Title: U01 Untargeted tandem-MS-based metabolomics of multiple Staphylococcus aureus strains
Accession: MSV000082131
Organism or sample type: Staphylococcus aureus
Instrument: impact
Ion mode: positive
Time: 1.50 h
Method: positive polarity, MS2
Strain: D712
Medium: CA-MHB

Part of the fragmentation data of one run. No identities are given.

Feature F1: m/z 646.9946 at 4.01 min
Peak m/z	120.079	195.112	212.137	226.118	235.117	266.123	278.151	296.159	323.170	331.160	363.177	395.227	419.718	428.212	429.214	616.826	617.331	628.294
Relative intensity	38	24	19	32	28	40	31	23	31	57	35	24	31	100	23	24	18	23

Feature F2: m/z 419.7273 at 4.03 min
Peak m/z	120.079	127.085	133.059	155.080	156.083	183.148	213.086	217.132	218.135	230.112	240.170	245.128	252.133	302.148	337.222	338.224	365.217	399.202
Relative intensity	9	14	13	100	9	66	39	75	11	99	22	38	31	8	46	9	17	27

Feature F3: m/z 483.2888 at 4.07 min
Peak m/z	86.094	126.053	155.081	183.148	195.110	211.142	212.145	215.138	216.143	230.113	284.125	294.181	308.195	312.189	391.231	409.245	426.269	440.247
Relative intensity	7	7	8	31	7	29	6	100	9	8	7	7	17	6	10	11	6	6

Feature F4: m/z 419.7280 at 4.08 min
Peak m/z	120.079	127.086	133.060	155.080	156.084	183.148	184.151	213.086	217.132	218.135	230.112	231.114	240.169	245.128	252.133	337.221	365.216	399.201
Relative intensity	14	22	14	100	9	67	8	37	74	9	94	12	20	36	32	45	16	23

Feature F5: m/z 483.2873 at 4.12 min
Peak m/z	86.094	126.053	169.133	183.148	187.144	195.112	211.143	212.103	215.139	216.142	244.170	294.181	308.196	312.191	313.151	391.234	409.246	426.271
Relative intensity	6	8	6	35	6	9	22	5	100	10	5	9	18	10	7	13	12	8

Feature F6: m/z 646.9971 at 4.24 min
Peak m/z	120.079	226.119	235.118	244.127	266.124	278.149	296.161	323.172	331.161	363.179	395.227	419.719	428.213	429.214	558.294	567.293	616.833	628.291
Relative intensity	21	38	18	16	33	25	20	26	45	35	22	29	100	17	17	16	30	23

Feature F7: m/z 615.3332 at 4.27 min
Peak m/z	120.079	136.075	155.082	183.148	217.133	235.144	244.129	245.128	252.134	262.141	263.140	337.222	341.182	359.193	360.196	362.205	365.217	484.268
Relative intensity	24	92	29	38	100	66	55	47	30	22	20	71	58	82	22	23	45	18

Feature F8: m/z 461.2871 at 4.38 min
Peak m/z	110.070	116.067	120.078	129.102	155.081	169.133	183.149	211.141	217.134	223.155	224.161	226.118	229.153	235.083	245.128	251.149	344.147	372.143
Relative intensity	100	18	43	24	17	36	19	33	49	67	19	19	51	39	29	60	51	32

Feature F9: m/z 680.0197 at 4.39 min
Peak m/z	120.079	183.148	186.123	205.117	226.117	229.156	244.129	245.131	278.147	284.123	296.160	323.172	363.176	419.720	527.282	528.285	616.829	628.293
Relative intensity	21	19	30	26	39	29	100	24	19	22	17	19	21	19	56	18	18	17

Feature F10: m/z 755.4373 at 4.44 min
Peak m/z	169.133	211.145	215.139	223.155	229.155	251.150	272.161	338.135	344.183	364.234	385.243	409.209	437.203	439.291	550.288	607.306	689.434	690.437
Relative intensity	51	28	98	30	98	64	35	37	30	63	26	38	73	36	30	29	100	39

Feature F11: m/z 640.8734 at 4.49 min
Peak m/z	171.150	175.118	183.150	217.136	229.154	244.128	245.128	274.189	284.124	342.181	358.215	493.280	493.782	500.284	541.806	542.306	542.806	628.343
Relative intensity	15	9	10	20	13	25	24	20	9	9	9	20	9	25	100	48	18	12

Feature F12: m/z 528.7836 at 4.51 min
Peak m/z	127.085	132.101	141.102	155.081	169.097	173.128	186.123	214.119	219.134	229.156	256.129	284.124	285.128	369.214	397.208	398.215	468.281	496.278
Relative intensity	13	14	17	38	15	9	61	8	20	20	14	100	14	24	35	7	7	9
